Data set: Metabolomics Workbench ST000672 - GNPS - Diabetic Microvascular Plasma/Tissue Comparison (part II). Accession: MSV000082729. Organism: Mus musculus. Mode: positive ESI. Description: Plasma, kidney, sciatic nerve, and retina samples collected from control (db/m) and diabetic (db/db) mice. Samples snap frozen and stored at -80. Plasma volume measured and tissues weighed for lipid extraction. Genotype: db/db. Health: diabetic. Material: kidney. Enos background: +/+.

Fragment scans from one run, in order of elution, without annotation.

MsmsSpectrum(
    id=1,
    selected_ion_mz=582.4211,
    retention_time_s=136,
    peakList=[(582.421, 13), (524.368, 100), (506.354, 5), (184.073, 20)]
)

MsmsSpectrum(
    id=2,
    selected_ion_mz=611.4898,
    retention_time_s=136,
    peakList=[(551.431, 64), (551.333, 2), (524.369, 85), (510.351, 3), (506.365, 7), (355.221, 7), (341.302, 2), (313.199, 5), (295.195, 100), (184.072, 19), (104.108, 3)]
)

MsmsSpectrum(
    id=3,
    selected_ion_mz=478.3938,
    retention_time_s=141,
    peakList=[(478.390, 100), (461.306, 11), (460.361, 6), (405.251, 22), (404.248, 9), (395.219, 8), (349.206, 6), (349.190, 9), (348.191, 11), (298.194, 7), (196.139, 9), (195.132, 7), (100.115, 7), (88.113, 57)]
)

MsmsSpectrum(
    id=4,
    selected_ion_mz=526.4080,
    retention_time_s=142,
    peakList=[(524.699, 6), (508.366, 78), (449.291, 4), (343.313, 6), (186.078, 31), (185.076, 45), (184.074, 100), (125.000, 7), (105.111, 8), (104.108, 24), (86.098, 5)]
)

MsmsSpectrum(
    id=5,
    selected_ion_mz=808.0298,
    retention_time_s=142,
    peakList=[(808.033, 19), (547.356, 14), (546.352, 100), (487.280, 24), (104.108, 3)]
)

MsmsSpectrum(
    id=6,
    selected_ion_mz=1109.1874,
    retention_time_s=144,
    peakList=[(1109.195, 100), (1091.630, 4), (1079.219, 3), (1078.217, 4), (1078.177, 7), (1071.677, 4), (1069.712, 18), (1048.674, 3), (1004.567, 5), (1004.525, 3), (547.351, 7), (546.351, 60), (487.279, 10), (104.108, 4)]
)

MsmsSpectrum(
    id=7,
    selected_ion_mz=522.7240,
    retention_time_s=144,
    peakList=[(507.359, 21), (506.363, 43), (501.318, 11), (501.300, 42), (500.798, 28), (492.292, 56), (491.801, 13), (478.236, 15), (477.232, 25), (460.219, 20), (459.219, 100), (192.962, 12), (184.072, 33), (104.107, 12)]
)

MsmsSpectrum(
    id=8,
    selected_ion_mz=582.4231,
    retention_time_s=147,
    peakList=[(582.423, 12), (524.370, 100), (506.359, 8), (184.074, 11), (104.108, 2)]
)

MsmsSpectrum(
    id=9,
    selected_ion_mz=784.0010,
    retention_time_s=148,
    peakList=[(784.002, 23), (543.347, 5), (525.373, 12), (524.369, 100), (506.358, 5), (184.074, 7), (104.108, 2)]
)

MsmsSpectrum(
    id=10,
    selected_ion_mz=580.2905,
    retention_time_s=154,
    peakList=[(580.294, 18), (562.351, 12), (520.271, 65), (519.234, 5), (459.217, 48), (439.341, 100), (395.316, 5), (184.071, 2)]
)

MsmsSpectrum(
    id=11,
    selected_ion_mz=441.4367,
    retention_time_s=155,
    peakList=[(441.442, 100), (424.388, 3), (406.351, 6), (383.309, 10), (382.306, 5), (381.235, 29), (381.203, 6), (321.212, 89), (184.072, 3), (101.111, 4), (100.048, 3), (99.044, 11), (88.114, 76), (59.064, 9)]
)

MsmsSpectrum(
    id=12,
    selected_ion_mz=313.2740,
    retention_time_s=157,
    peakList=[(313.273, 100), (295.200, 4), (239.066, 7), (205.085, 24), (184.153, 3), (183.099, 2), (170.132, 2), (149.023, 100), (95.085, 3), (91.056, 80), (88.116, 2), (83.088, 3), (65.041, 4), (57.073, 4)]
)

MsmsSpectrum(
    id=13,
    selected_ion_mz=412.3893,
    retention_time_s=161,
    peakList=[(412.389, 100), (395.357, 4), (395.342, 1), (395.274, 1), (377.341, 3), (377.329, 2), (353.265, 1), (352.207, 1), (325.277, 4), (184.074, 1), (100.113, 11), (88.115, 6), (83.087, 2), (59.064, 40)]
)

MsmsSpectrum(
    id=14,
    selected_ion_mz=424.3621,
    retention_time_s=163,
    peakList=[(424.356, 100), (407.353, 12), (407.331, 9), (407.273, 7), (323.220, 16), (315.266, 6), (239.148, 67), (195.117, 6), (177.116, 6), (133.086, 20), (121.097, 7), (112.998, 5), (89.063, 14), (88.110, 5)]
)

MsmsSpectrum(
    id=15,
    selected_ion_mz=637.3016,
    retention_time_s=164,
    peakList=[(637.300, 100), (602.360, 9), (581.246, 46), (525.159, 4), (521.276, 30), (517.306, 4), (410.394, 18), (392.281, 10), (184.075, 18), (104.111, 4)]
)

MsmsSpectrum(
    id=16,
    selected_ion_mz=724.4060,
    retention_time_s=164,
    peakList=[(664.224, 33), (662.156, 100), (88.113, 36)]
)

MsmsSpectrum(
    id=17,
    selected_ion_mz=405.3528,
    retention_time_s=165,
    peakList=[(388.336, 26), (388.294, 100), (242.161, 31), (223.143, 24), (196.103, 14), (190.123, 14), (187.152, 18), (186.137, 13), (182.123, 9), (162.137, 17), (145.102, 16), (120.093, 11), (88.115, 14), (59.062, 60)]
)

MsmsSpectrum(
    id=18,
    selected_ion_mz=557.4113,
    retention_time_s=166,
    peakList=[(548.891, 100), (522.406, 10), (513.217, 16), (436.770, 9), (372.227, 49), (371.245, 27), (371.213, 8), (327.220, 8), (319.756, 8), (265.191, 9), (184.080, 11), (177.109, 27), (133.088, 27), (89.061, 22)]
)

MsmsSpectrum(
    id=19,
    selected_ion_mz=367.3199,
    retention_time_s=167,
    peakList=[(367.318, 100), (349.316, 9), (280.205, 9), (280.166, 9), (280.097, 40), (279.092, 10), (266.140, 12), (263.023, 5), (238.153, 8), (202.053, 6), (175.015, 8), (89.116, 5), (88.113, 11), (84.083, 6)]
)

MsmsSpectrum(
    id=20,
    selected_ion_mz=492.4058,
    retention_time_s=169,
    peakList=[(492.405, 38), (483.854, 6), (475.296, 100), (474.337, 8), (449.297, 4), (433.278, 8), (419.231, 48), (363.172, 83), (325.217, 9), (307.106, 26), (295.190, 5), (251.049, 23), (102.129, 52), (88.114, 10)]
)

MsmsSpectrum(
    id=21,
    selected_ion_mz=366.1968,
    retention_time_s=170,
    peakList=[(366.197, 45), (349.317, 4), (349.271, 6), (307.255, 2), (307.216, 4), (306.002, 2), (282.176, 10), (279.092, 100), (223.107, 13), (201.055, 7), (201.045, 4), (181.059, 6), (139.002, 3), (88.113, 45)]
)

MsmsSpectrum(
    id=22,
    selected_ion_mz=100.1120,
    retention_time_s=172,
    peakList=[(100.114, 92), (83.087, 94), (58.068, 3), (58.033, 4), (55.058, 100), (53.044, 7)]
)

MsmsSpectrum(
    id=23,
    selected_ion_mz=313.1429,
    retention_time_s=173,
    peakList=[(239.076, 9), (226.122, 9), (212.150, 6), (205.088, 56), (149.025, 98), (91.056, 100), (65.042, 9)]
)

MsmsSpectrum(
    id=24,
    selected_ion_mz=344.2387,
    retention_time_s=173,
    peakList=[(344.241, 100), (327.206, 4), (327.078, 55), (327.006, 19), (251.050, 5), (250.997, 9), (233.032, 3), (215.032, 2), (176.049, 2), (175.047, 3), (174.995, 8), (174.038, 9), (152.064, 2), (98.985, 14)]
)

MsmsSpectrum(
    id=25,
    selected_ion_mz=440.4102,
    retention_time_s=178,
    peakList=[(423.388, 100), (405.371, 30), (399.251, 5), (387.371, 5), (380.251, 5), (353.228, 4), (339.199, 5), (185.160, 3), (137.130, 8), (123.117, 3), (109.102, 3), (100.114, 3), (88.119, 3), (88.110, 3)]
)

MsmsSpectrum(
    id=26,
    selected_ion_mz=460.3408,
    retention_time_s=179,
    peakList=[(460.341, 100), (443.351, 3), (443.316, 23), (443.255, 3), (400.292, 2), (387.254, 80), (331.191, 8), (313.272, 7), (195.135, 44), (151.145, 7), (149.123, 3), (109.099, 3), (88.111, 4)]
)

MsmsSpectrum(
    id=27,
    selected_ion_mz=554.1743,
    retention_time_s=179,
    peakList=[(554.175, 30), (537.442, 4), (537.147, 10), (519.150, 3), (519.130, 3), (371.101, 100), (355.069, 80), (341.018, 4), (297.082, 6), (281.051, 24), (266.999, 24), (223.062, 30), (207.033, 12), (73.048, 3)]
)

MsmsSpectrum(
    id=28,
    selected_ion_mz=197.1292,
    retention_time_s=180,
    peakList=[(197.129, 100), (155.112, 8), (155.081, 71), (118.937, 3), (114.949, 13), (113.071, 10), (113.037, 59)]
)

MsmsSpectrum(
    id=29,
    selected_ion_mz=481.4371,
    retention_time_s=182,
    peakList=[(463.386, 100), (443.265, 34), (421.301, 71), (421.262, 65), (421.213, 84), (421.195, 76), (377.220, 70), (373.966, 54), (347.225, 52), (339.215, 29), (339.199, 29), (323.236, 72), (309.214, 86), (59.063, 60)]
)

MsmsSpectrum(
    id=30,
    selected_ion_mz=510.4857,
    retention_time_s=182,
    peakList=[(510.492, 68), (493.409, 43), (492.355, 34), (475.397, 14), (449.238, 11), (411.321, 12), (406.270, 9), (390.252, 11), (367.282, 11), (184.073, 100), (124.999, 12), (104.109, 63), (88.115, 36), (86.096, 8)]
)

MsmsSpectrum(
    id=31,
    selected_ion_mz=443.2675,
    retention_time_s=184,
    peakList=[(443.269, 29), (383.289, 5), (383.245, 21), (341.236, 3), (323.224, 100), (309.211, 25)]
)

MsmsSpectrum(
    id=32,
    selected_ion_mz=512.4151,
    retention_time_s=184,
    peakList=[(512.412, 100), (495.444, 2), (495.392, 2), (495.378, 7), (495.349, 2), (495.329, 4), (477.378, 2), (327.202, 38), (283.180, 3), (239.148, 2), (186.080, 7), (133.087, 7), (89.058, 5), (88.115, 4)]
)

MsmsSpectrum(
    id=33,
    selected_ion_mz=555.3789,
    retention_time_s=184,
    peakList=[(555.375, 100), (497.290, 46), (497.267, 21), (495.247, 13), (372.099, 100), (371.092, 21), (367.286, 11), (356.070, 62), (355.063, 41), (282.063, 41), (267.999, 17), (224.065, 8), (223.065, 31), (59.064, 18)]
)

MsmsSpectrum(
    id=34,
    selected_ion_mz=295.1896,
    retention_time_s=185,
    peakList=[(278.185, 22), (253.159, 43), (251.231, 43), (249.183, 56), (239.151, 28), (233.150, 68), (222.121, 100), (221.143, 53), (221.113, 86), (212.143, 52), (201.050, 25), (175.112, 24), (123.044, 30), (97.098, 35)]
)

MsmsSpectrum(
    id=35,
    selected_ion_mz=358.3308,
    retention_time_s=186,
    peakList=[(358.331, 64), (341.092, 100), (323.169, 3), (300.291, 17), (298.226, 4), (282.276, 10), (256.962, 6), (252.268, 3), (229.032, 5), (207.089, 4), (165.157, 3), (100.122, 3), (88.116, 3), (60.051, 3)]
)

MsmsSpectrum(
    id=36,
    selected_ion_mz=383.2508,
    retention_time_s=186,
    peakList=[(383.253, 29), (341.229, 3), (323.226, 100)]
)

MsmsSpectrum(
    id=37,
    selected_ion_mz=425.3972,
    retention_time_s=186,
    peakList=[(425.396, 12), (408.303, 5), (407.304, 10), (384.225, 21), (367.282, 37), (365.253, 14), (343.195, 21), (342.239, 5), (324.230, 100), (323.224, 35), (307.233, 11), (240.143, 9), (172.988, 6), (80.947, 5)]
)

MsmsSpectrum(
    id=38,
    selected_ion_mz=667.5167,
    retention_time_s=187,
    peakList=[(667.517, 100), (649.495, 1), (625.506, 1), (607.546, 1), (607.493, 21), (383.245, 5), (341.239, 1), (323.225, 27), (309.209, 28)]
)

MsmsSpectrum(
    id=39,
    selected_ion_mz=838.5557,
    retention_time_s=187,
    peakList=[(838.550, 100), (820.596, 2), (820.546, 29), (817.912, 1), (802.533, 21), (779.491, 1), (779.431, 1), (720.426, 1), (712.442, 5), (679.492, 3), (494.163, 1), (367.289, 3), (184.094, 1), (184.073, 13)]
)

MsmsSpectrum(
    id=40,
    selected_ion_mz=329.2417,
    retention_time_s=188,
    peakList=[(329.243, 100), (312.218, 1), (312.192, 1), (270.142, 1), (269.129, 1), (253.016, 2), (252.995, 4), (250.996, 4), (183.071, 1), (177.004, 1), (176.988, 3), (174.993, 7), (100.991, 1), (98.985, 14)]
)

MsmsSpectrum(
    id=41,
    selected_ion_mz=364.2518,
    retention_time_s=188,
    peakList=[(364.254, 5), (347.307, 59), (329.296, 100), (328.295, 5), (327.290, 7), (323.226, 50), (273.268, 4), (269.975, 4), (255.260, 11), (254.262, 3), (253.255, 7), (85.103, 2), (71.090, 3), (57.074, 2)]
)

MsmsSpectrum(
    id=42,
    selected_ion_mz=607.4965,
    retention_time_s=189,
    peakList=[(607.494, 69), (323.226, 100)]
)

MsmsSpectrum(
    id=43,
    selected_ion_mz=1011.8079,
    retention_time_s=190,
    peakList=[(1011.811, 94), (727.537, 13), (667.517, 100), (653.504, 3), (635.491, 3), (383.249, 2), (309.210, 7)]
)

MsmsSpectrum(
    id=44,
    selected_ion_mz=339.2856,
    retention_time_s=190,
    peakList=[(339.287, 100), (337.175, 5), (322.315, 4), (322.279, 1), (263.249, 1), (256.131, 1), (253.149, 3), (239.146, 2), (219.055, 1), (219.017, 7), (158.995, 4), (123.121, 1), (102.130, 2), (98.975, 2)]
)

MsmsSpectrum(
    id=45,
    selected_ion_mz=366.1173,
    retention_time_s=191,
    peakList=[(349.321, 12), (349.286, 100), (331.300, 37), (307.163, 12), (283.175, 84), (282.186, 34), (279.099, 84), (279.082, 45), (223.108, 40), (181.063, 27), (88.112, 44)]
)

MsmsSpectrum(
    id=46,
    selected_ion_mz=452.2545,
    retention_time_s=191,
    peakList=[(452.254, 100), (435.358, 10), (417.347, 31), (411.243, 20), (399.328, 15), (367.300, 22), (367.274, 34), (365.239, 19), (351.311, 56), (239.157, 23), (239.149, 4), (133.081, 23), (107.978, 8), (107.968, 13)]
)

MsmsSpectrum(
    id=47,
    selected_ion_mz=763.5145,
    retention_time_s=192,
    peakList=[(763.507, 100), (727.531, 17), (705.474, 6), (704.400, 4), (703.523, 2), (667.524, 2), (653.499, 13), (635.488, 10), (622.469, 3), (419.230, 3), (401.260, 9), (383.254, 2), (383.237, 3), (309.211, 15)]
)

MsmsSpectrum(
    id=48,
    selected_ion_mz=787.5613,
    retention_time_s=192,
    peakList=[(787.557, 100), (769.448, 2), (727.584, 3), (727.541, 35), (667.518, 14), (653.507, 10), (646.470, 3), (635.496, 9), (443.267, 87), (401.265, 3), (401.249, 3), (383.243, 10), (309.209, 26), (184.073, 6)]
)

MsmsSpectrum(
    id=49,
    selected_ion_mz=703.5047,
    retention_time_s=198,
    peakList=[(703.508, 100), (701.265, 1), (695.498, 3), (694.990, 7), (686.429, 1), (385.366, 1), (353.218, 1), (341.338, 1), (309.196, 1), (221.144, 1), (184.073, 15), (177.111, 4), (133.085, 3), (89.062, 2)]
)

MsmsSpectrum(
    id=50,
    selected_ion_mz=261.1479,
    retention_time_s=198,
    peakList=[(201.094, 14), (201.063, 11), (160.036, 22), (160.018, 3), (160.005, 14), (159.029, 33), (159.000, 9), (158.992, 9), (141.043, 21), (140.997, 6), (140.002, 32), (99.979, 19), (98.976, 100)]
)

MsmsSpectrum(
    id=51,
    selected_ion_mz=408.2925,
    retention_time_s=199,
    peakList=[(408.292, 69), (391.284, 56), (279.160, 10), (167.035, 12), (149.133, 3), (149.023, 100), (136.044, 10), (135.117, 2), (121.101, 3), (113.134, 4), (95.089, 3), (81.071, 4), (71.089, 3), (57.073, 3)]
)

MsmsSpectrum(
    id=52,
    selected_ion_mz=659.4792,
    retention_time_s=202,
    peakList=[(659.479, 100), (657.378, 1), (651.469, 5), (650.968, 13), (574.383, 8), (524.826, 2), (518.391, 2), (515.313, 2), (385.365, 2), (341.343, 2), (221.135, 2), (177.112, 4), (133.086, 5), (89.060, 3)]
)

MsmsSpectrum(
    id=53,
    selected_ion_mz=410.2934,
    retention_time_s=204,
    peakList=[(410.296, 100), (395.364, 64), (393.315, 8), (393.291, 32), (392.291, 8), (323.211, 15), (294.100, 7), (151.031, 16), (150.026, 50), (149.028, 17), (149.017, 10), (140.105, 53), (88.123, 5), (88.112, 39)]
)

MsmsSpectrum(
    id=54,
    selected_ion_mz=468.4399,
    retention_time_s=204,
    peakList=[(468.437, 4), (451.408, 12), (451.367, 52), (433.405, 39), (433.386, 6), (410.316, 4), (409.313, 4), (283.175, 100), (239.139, 5), (177.114, 8), (133.087, 4), (89.062, 19), (88.114, 12), (59.064, 5)]
)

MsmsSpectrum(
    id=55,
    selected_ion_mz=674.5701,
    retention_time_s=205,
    peakList=[(656.413, 13), (639.480, 13), (533.406, 35), (515.427, 11), (391.286, 58), (341.334, 7), (341.303, 7), (284.293, 100), (279.155, 17), (267.179, 6), (267.133, 6), (184.077, 12), (167.038, 11), (149.020, 24)]
)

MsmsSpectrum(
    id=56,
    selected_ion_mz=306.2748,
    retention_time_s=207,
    peakList=[(306.275, 100), (264.126, 3), (247.131, 2), (219.184, 2), (219.171, 2), (204.114, 2), (203.134, 3), (201.999, 2), (175.086, 1), (113.062, 2), (113.057, 2), (106.065, 2), (101.059, 2), (88.114, 20)]
)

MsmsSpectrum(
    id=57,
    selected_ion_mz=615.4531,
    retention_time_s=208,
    peakList=[(615.454, 100), (613.501, 2), (607.485, 2), (607.444, 4), (606.939, 17), (591.354, 2), (480.799, 2), (341.334, 3), (309.193, 2), (265.165, 1), (221.137, 3), (177.114, 5), (133.084, 6), (89.061, 3)]
)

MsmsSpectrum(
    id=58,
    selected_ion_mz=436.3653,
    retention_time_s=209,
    peakList=[(419.376, 5), (401.348, 3), (391.284, 97), (376.261, 3), (279.160, 15), (261.149, 5), (167.033, 18), (149.023, 100), (121.031, 2), (113.134, 4), (88.115, 2), (71.088, 4), (57.073, 2)]
)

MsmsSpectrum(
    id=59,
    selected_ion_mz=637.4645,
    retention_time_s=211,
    peakList=[(637.471, 100), (628.956, 6), (628.935, 3), (619.418, 6), (577.276, 3), (577.230, 4), (521.289, 6), (517.271, 4), (515.229, 3), (496.411, 19), (185.079, 2), (184.071, 6), (89.064, 2), (59.067, 3)]
)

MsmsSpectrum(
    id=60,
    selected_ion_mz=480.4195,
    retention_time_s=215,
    peakList=[(463.398, 22), (463.133, 2), (414.276, 2), (372.970, 2), (360.282, 4), (281.047, 3), (90.120, 4), (90.077, 2), (89.117, 40), (88.113, 100)]
)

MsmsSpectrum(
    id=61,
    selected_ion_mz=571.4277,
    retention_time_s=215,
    peakList=[(571.426, 100), (563.414, 4), (562.911, 27), (511.233, 2), (467.193, 2), (428.265, 2), (413.268, 26), (353.229, 2), (341.338, 2), (301.147, 2), (221.138, 2), (177.110, 4), (133.086, 7), (89.061, 4)]
)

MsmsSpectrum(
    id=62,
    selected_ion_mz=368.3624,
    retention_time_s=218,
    peakList=[(368.357, 100), (351.322, 16), (351.285, 6), (351.232, 5), (350.331, 11), (326.212, 6), (310.304, 6), (309.275, 19), (281.105, 11), (268.130, 6), (239.165, 6), (102.131, 11), (88.114, 15), (59.063, 60)]
)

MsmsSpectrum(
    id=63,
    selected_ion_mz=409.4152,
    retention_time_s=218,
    peakList=[(392.288, 82), (280.162, 10), (279.158, 5), (262.150, 3), (261.149, 3), (168.037, 8), (167.034, 14), (150.027, 46), (149.023, 100), (113.134, 3), (71.088, 3), (57.073, 2)]
)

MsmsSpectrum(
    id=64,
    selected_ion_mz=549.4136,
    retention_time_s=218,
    peakList=[(549.414, 80), (541.399, 3), (540.905, 27), (490.269, 3), (489.251, 100), (466.248, 3), (448.247, 3), (377.125, 10), (335.120, 5), (317.107, 47), (204.981, 10), (177.112, 4), (133.088, 5), (89.063, 6)]
)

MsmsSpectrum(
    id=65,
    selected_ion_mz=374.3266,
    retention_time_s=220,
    peakList=[(357.298, 31), (328.994, 3), (271.940, 7), (265.258, 3), (213.185, 100), (102.131, 2), (88.114, 11), (69.070, 2), (57.074, 4)]
)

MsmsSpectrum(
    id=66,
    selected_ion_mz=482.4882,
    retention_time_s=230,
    peakList=[(482.487, 100), (465.418, 27), (465.380, 30), (447.421, 22), (441.343, 18), (395.229, 10), (341.301, 23), (283.182, 20), (283.171, 34), (195.124, 7), (133.087, 10), (104.108, 11), (89.058, 12), (88.115, 60)]
)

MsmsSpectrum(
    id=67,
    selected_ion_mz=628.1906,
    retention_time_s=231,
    peakList=[(628.198, 70), (611.159, 5), (593.162, 10), (445.117, 31), (429.089, 17), (371.100, 100), (355.070, 94), (341.016, 20), (297.085, 8), (281.052, 21), (266.999, 28), (241.075, 5), (223.063, 27), (207.033, 8)]
)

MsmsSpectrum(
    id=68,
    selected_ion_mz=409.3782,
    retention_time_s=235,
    peakList=[(409.374, 55), (392.288, 71), (280.163, 10), (279.159, 4), (262.149, 2), (168.038, 6), (167.033, 13), (153.138, 3), (150.027, 48), (149.023, 100), (138.129, 2), (113.132, 3), (71.087, 3), (57.073, 3)]
)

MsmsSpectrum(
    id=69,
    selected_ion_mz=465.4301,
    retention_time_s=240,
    peakList=[(465.426, 100), (447.413, 21), (447.399, 11), (447.368, 18), (447.310, 47), (429.400, 14), (419.330, 10), (405.229, 17), (344.016, 22), (295.175, 11), (221.189, 10), (137.130, 13), (75.101, 39), (74.099, 81)]
)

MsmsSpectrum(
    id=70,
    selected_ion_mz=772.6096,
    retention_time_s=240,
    peakList=[(772.607, 100), (755.582, 9), (754.568, 2), (754.505, 13), (736.482, 2), (654.407, 3), (631.492, 15), (613.484, 12), (531.402, 2), (491.381, 2), (414.276, 1), (313.270, 2), (293.207, 2), (184.073, 9)]
)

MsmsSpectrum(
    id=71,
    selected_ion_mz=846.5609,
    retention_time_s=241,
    peakList=[(846.554, 100), (828.602, 1), (828.551, 32), (828.474, 2), (810.490, 5), (803.464, 1), (796.498, 1), (787.487, 2), (786.501, 2), (705.507, 2), (669.459, 4), (663.494, 3), (661.533, 1), (184.074, 13)]
)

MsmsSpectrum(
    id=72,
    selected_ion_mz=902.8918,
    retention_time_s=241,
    peakList=[(887.369, 3), (886.366, 100), (885.364, 51), (808.321, 5), (807.320, 4), (768.291, 6), (767.287, 5), (689.240, 2)]
)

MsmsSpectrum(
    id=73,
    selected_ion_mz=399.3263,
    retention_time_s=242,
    peakList=[(399.324, 100), (382.372, 7), (381.281, 8), (364.371, 5), (354.335, 4), (341.247, 11), (338.975, 29), (299.164, 26), (285.188, 7), (256.963, 11), (229.124, 4), (199.075, 23), (157.084, 4), (88.116, 7)]
)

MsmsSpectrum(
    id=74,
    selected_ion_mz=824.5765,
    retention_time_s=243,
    peakList=[(824.571, 100), (807.323, 1), (806.567, 19), (806.507, 2), (788.531, 3), (683.454, 1), (665.526, 1), (639.504, 1), (621.492, 2), (184.073, 12)]
)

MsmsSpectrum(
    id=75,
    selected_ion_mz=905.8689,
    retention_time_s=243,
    peakList=[(905.872, 27), (889.376, 28), (888.372, 100), (887.373, 37), (886.365, 57), (885.365, 34), (810.330, 4), (809.330, 3), (807.320, 4), (770.296, 5), (769.291, 4), (768.288, 4), (767.281, 7), (692.247, 4)]
)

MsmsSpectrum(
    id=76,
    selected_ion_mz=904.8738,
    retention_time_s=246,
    peakList=[(904.869, 6), (902.394, 2), (888.376, 100), (887.371, 93), (886.363, 8), (885.360, 20), (810.333, 3), (809.333, 5), (770.292, 3), (769.289, 6), (768.295, 2), (651.222, 3)]
)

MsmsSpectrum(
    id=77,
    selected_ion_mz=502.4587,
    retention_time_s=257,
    peakList=[(502.457, 100), (485.344, 16), (467.375, 7), (443.310, 4), (442.303, 9), (442.259, 2), (419.242, 5), (419.201, 3), (382.271, 15), (381.264, 7), (361.282, 6), (309.258, 6), (111.093, 3), (88.113, 85)]
)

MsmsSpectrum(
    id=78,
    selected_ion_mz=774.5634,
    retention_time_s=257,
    peakList=[(774.557, 100), (756.549, 50), (738.505, 1), (714.603, 1), (633.486, 2), (615.495, 2), (414.267, 2), (413.262, 1), (384.284, 1), (383.290, 1), (377.275, 1), (184.073, 18)]
)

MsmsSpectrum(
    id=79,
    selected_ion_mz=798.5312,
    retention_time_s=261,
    peakList=[(798.541, 100), (780.547, 6), (780.513, 6), (639.493, 4), (408.309, 3), (391.284, 89), (279.158, 9), (261.149, 4), (184.072, 6), (167.034, 5), (149.024, 18)]
)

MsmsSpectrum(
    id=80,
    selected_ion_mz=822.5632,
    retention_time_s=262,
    peakList=[(822.558, 100), (804.549, 76), (184.073, 18)]
)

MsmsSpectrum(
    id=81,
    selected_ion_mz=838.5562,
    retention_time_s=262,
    peakList=[(838.555, 100), (835.872, 1), (821.525, 1), (820.540, 15), (804.548, 6), (802.549, 1), (795.473, 1), (792.503, 1), (780.538, 2), (779.494, 1), (779.461, 1), (655.477, 1), (338.279, 1), (184.073, 16)]
)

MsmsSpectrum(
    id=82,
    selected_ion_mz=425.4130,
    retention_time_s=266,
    peakList=[(407.334, 3), (88.113, 100), (88.077, 9)]
)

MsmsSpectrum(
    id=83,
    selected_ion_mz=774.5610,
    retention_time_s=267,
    peakList=[(774.555, 100), (772.098, 2), (756.549, 61), (633.506, 2), (437.313, 2), (436.315, 2), (184.073, 18)]
)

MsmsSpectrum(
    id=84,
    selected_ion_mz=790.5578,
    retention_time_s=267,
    peakList=[(790.553, 100), (773.503, 2), (772.549, 22), (756.563, 9), (756.526, 3), (754.511, 1), (662.418, 1), (649.516, 2), (605.543, 3), (400.371, 2), (388.266, 1), (385.271, 1), (338.270, 2), (184.073, 18)]
)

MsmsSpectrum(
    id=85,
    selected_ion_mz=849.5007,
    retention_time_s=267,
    peakList=[(849.498, 100), (832.512, 8), (831.600, 3), (831.565, 9), (831.494, 66), (572.476, 2), (459.417, 4), (385.275, 94), (383.251, 4), (311.249, 11), (293.244, 5), (185.076, 4), (184.072, 14), (67.056, 2)]
)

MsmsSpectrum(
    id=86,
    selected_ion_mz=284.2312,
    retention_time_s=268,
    peakList=[(284.234, 93), (249.172, 19), (242.182, 14), (239.151, 53), (200.145, 13), (199.179, 15), (195.127, 13), (171.116, 20), (158.088, 12), (156.119, 15), (143.156, 22), (89.063, 11), (88.114, 100), (73.033, 16)]
)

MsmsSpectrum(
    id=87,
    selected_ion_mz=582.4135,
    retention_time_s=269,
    peakList=[(582.405, 68), (565.382, 100), (564.248, 7), (547.524, 7), (547.484, 7), (547.435, 7), (547.374, 37), (547.349, 12), (416.285, 22), (369.313, 10), (263.127, 16), (223.096, 12), (197.082, 66), (187.152, 7)]
)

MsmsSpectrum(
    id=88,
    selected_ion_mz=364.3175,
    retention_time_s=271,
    peakList=[(364.320, 100), (355.237, 2), (334.310, 57), (333.255, 3), (329.253, 3), (322.170, 2), (292.299, 4), (290.282, 24), (281.154, 3), (278.282, 2), (264.266, 2), (137.136, 3), (113.057, 3), (88.113, 2)]
)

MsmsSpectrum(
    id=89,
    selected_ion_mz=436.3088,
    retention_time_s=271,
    peakList=[(436.312, 100), (419.390, 7), (419.315, 6), (394.294, 2), (391.283, 46), (376.287, 76), (374.292, 3), (374.270, 5), (372.251, 2), (279.160, 7), (261.148, 5), (167.035, 7), (149.023, 45), (71.089, 2)]
)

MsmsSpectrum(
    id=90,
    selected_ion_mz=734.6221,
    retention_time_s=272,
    peakList=[(415.301, 4), (397.291, 100), (396.286, 4), (285.167, 9), (184.073, 33), (173.043, 3)]
)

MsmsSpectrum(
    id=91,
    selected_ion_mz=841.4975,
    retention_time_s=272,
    peakList=[(841.492, 100), (823.622, 1), (823.582, 1), (823.522, 1), (823.461, 1), (783.568, 1), (756.540, 1), (505.229, 17), (481.234, 1), (457.226, 6), (413.265, 1), (359.256, 1), (337.277, 1), (184.073, 5)]
)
